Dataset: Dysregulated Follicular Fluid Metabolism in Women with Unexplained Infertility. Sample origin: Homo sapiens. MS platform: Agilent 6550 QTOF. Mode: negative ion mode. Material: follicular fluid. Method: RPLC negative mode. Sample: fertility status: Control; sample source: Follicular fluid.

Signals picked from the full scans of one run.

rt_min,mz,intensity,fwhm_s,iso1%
3.54,228.8376,7.0e2,22,-
3.54,114.9295,5.4e2,23,-
3.54,158.9150,5.3e2,61,-
3.54,302.9801,4.5e2,15,-
3.54,298.9948,3.9e2,10,-
3.54,152.9704,3.8e2,12,-
3.54,224.0236,3.6e2,39,-
3.58,154.8934,4.1e3,252,-
3.58,172.9208,1.0e3,49,-
3.58,256.8159,8.5e2,85,-
3.58,399.0099,4.5e2,21,-
3.60,130.8843,2.8e3,243,-
3.60,210.9447,5.7e2,15,-
3.60,312.9124,3.9e2,23,-
3.60,238.8867,3.7e2,4,-
3.60,272.9885,3.3e2,12,-
3.60,202.9102,2.5e2,15,-
3.61,330.9134,1.1e3,46,-
3.61,268.7920,7.3e2,17,-
3.61,208.8976,6.0e2,13,-
3.61,159.8475,5.6e2,15,-
3.61,178.9783,5.0e2,15,-
3.61,121.0255,4.6e2,23,-
3.61,306.9319,4.5e2,26,-
3.61,348.8823,4.2e2,8,-
3.61,216.9154,3.7e2,12,-
3.63,266.7919,7.0e2,27,-
3.63,210.8954,5.5e2,29,-
3.63,296.9028,4.1e2,21,-
3.63,332.9931,3.2e2,9,-
3.65,200.9154,7.0e2,88,-
3.65,175.8342,4.4e2,31,-
3.68,291.0313,5.7e2,18,-
3.68,236.8502,5.2e2,7,-
3.68,246.9216,4.7e2,36,-
3.68,126.9987,4.4e2,26,-
3.68,268.9958,4.3e2,14,-
3.68,356.9826,3.7e2,12,-
3.68,260.8131,3.1e2,7,-
3.70,196.8051,2.8e3,322,-
3.70,157.0818,1.4e3,36,-
3.70,312.8778,5.6e2,14,-
3.70,228.8364,5.4e2,20,-
3.70,346.8838,4.9e2,32,-
3.70,168.9853,4.7e2,30,-
3.74,200.7990,1.9e3,250,-
3.74,288.9952,6.1e2,5,-
3.74,306.9936,4.6e2,9,-
3.74,131.8859,4.4e2,49,-
3.74,116.0472,4.0e2,18,-
3.75,116.9239,5.1e3,331,-
3.75,260.7774,5.4e2,17,-
3.75,315.8260,4.8e2,21,-
3.75,268.9076,4.7e2,8,-
3.75,372.9975,3.6e2,8,-
3.75,129.8891,2.7e2,21,-
3.77,134.8627,2.4e3,115,-
3.77,203.7932,1.5e3,195,-
3.77,146.9811,4.7e2,18,-
3.77,130.0845,3.2e2,14,-
3.79,174.9181,1.2e3,85,-
3.79,358.9873,7.8e2,18,-
3.79,159.0947,6.2e2,4,-
3.79,406.8951,5.7e2,44,-
3.79,338.9437,5.3e2,21,-
3.79,270.7876,5.2e2,13,-
3.79,280.9774,5.2e2,14,-
3.79,276.9845,5.1e2,10,-
3.79,202.8234,4.8e2,11,-
3.79,210.9453,4.3e2,12,-
3.79,164.0674,4.1e2,17,-
3.79,181.8922,4.0e2,35,-
3.80,263.8446,7.9e2,27,-
3.80,234.9211,7.1e2,7,-
3.80,224.9913,6.9e2,18,-
3.80,270.9034,6.8e2,8,-
3.80,232.9256,5.9e2,11,-
3.80,314.8732,4.7e2,48,-
3.80,116.0312,3.6e2,27,-
3.80,370.9869,3.4e2,21,-
3.80,343.1324,2.4e2,5,-
3.82,166.9192,9.5e2,157,-
3.82,154.9431,8.8e2,16,-
3.82,283.2546,7.3e2,5,-
3.82,114.9295,4.7e2,34,-
3.82,308.9914,4.6e2,14,-
3.84,198.8019,3.3e3,331,-
3.84,258.8127,9.1e2,166,-
3.84,154.9549,7.2e2,20,-
3.84,436.9671,4.3e2,20,-
3.84,176.8963,3.8e2,11,-
3.84,422.9920,2.9e2,6,-
3.87,132.8818,1.3e3,188,-
3.87,304.9831,5.7e2,21,-
3.87,276.9890,5.5e2,10,-
3.87,330.9710,5.0e2,11,-
3.87,355.0144,4.7e2,21,-
3.87,134.9147,4.0e2,15,-
3.87,256.7694,3.6e2,14,-
3.89,167.8327,5.0e2,38,-
